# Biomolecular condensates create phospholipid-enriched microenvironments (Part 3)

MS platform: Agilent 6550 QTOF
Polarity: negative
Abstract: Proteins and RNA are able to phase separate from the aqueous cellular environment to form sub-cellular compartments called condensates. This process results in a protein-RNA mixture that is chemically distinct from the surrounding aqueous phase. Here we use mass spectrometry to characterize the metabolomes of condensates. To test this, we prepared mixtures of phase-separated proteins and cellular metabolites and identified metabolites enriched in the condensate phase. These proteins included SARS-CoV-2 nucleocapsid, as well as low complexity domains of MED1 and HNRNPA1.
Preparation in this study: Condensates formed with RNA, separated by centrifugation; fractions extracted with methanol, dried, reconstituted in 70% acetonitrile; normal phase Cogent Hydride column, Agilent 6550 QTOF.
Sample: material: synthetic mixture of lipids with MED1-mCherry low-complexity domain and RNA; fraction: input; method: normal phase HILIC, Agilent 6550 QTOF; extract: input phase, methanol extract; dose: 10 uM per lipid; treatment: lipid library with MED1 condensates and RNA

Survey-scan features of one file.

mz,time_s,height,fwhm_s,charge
100.004,43,3.6e4,14,-
326.992,43,3.2e4,13,-
39.004,44,2.9e4,15,-
473.032,45,4.4e4,15,-
143.082,46,4.2e4,14,-
154.948,46,3.4e4,12,-
272.064,46,3.2e4,10,-
370.056,46,3.2e4,14,-
307.078,46,3.1e4,10,-
713.316,53,4.3e4,8,-
342.944,53,3.8e4,6,-
571.253,53,2.8e4,5,-
393.036,55,4.4e4,12,-
620.874,55,3.4e4,4,-
601.262,55,3.0e4,7,-
709.299,58,2.9e4,10,-
506.053,59,3.4e4,13,-
213.965,60,3.9e4,17,-
417.210,61,3.5e4,16,-
623.343,63,3.6e4,10,-
341.199,64,3.9e4,16,-
152.987,66,3.4e4,13,-
283.944,67,3.1e4,7,-
625.240,67,2.8e4,8,-
639.256,67,2.2e4,10,-
124.987,68,4.3e4,8,-
146.986,68,2.6e4,9,-
197.049,69,3.3e4,11,-
585.208,69,2.7e4,4,-
211.027,69,2.5e4,8,-
982.993,69,2.1e4,8,-
184.991,69,1.8e4,6,-
194.990,70,4.2e4,22,-
78.919,70,3.4e4,8,-
637.305,70,3.4e4,7,-
130.993,70,3.1e4,14,-
226.003,70,2.5e4,7,-
226.993,70,2.4e4,7,-
326.992,70,2.2e4,12,-
276.994,70,2.1e4,11,-
226.980,71,4.5e4,7,-
447.093,71,3.3e4,7,-
199.061,71,3.1e4,8,-
218.986,71,2.8e4,14,-
475.123,71,2.7e4,8,-
213.006,71,2.7e4,7,-
199.027,71,2.5e4,6,-
448.057,71,2.3e4,4,-
213.043,71,2.2e4,7,-
164.002,71,1.9e4,5,-
341.006,71,1.8e4,6,-
433.073,72,3.6e4,4,-
140.986,72,3.4e4,6,-
200.003,72,3.0e4,6,-
182.982,72,3.0e4,5,-
136.993,72,2.6e4,6,-
477.103,72,2.0e4,5,-
285.134,72,1.5e4,5,-
234.989,73,3.9e4,19,-
639.089,73,3.1e4,5,-
138.984,73,3.0e4,6,-
373.012,73,1.8e4,5,-
492.091,73,1.7e4,4,-
249.994,73,1.7e4,10,-
346.006,73,1.5e4,5,-
298.035,74,3.7e4,13,-
351.045,74,3.0e4,11,-
340.045,74,2.8e4,11,-
245.987,74,2.7e4,16,-
418.067,74,2.7e4,6,-
340.004,74,2.7e4,8,-
369.060,74,2.5e4,6,-
1035.994,74,2.4e4,16,-
347.006,74,2.3e4,7,-
316.040,74,2.1e4,7,-
252.015,74,2.0e4,7,-
228.018,74,2.0e4,5,-
358.020,74,1.8e4,4,-
162.020,74,1.8e4,4,-
191.000,74,1.8e4,7,-
358.054,74,1.6e4,4,-
248.019,74,1.6e4,5,-
239.058,74,1.4e4,5,-
376.059,75,4.0e4,11,-
449.135,75,3.6e4,16,-
132.900,75,2.3e4,6,-
314.067,75,2.1e4,5,-
116.928,75,2.0e4,11,-
137.892,75,1.8e4,5,-
267.013,75,1.7e4,5,-
374.015,75,1.2e4,5,-
155.866,76,4.2e4,14,-
765.370,76,3.8e4,17,-
206.012,76,2.5e4,31,-
241.144,77,2.7e4,14,-
692.337,77,2.7e4,4,-
737.328,77,2.6e4,4,-
273.132,77,2.0e4,13,-
709.298,78,4.2e4,7,1
422.228,78,4.0e4,8,-
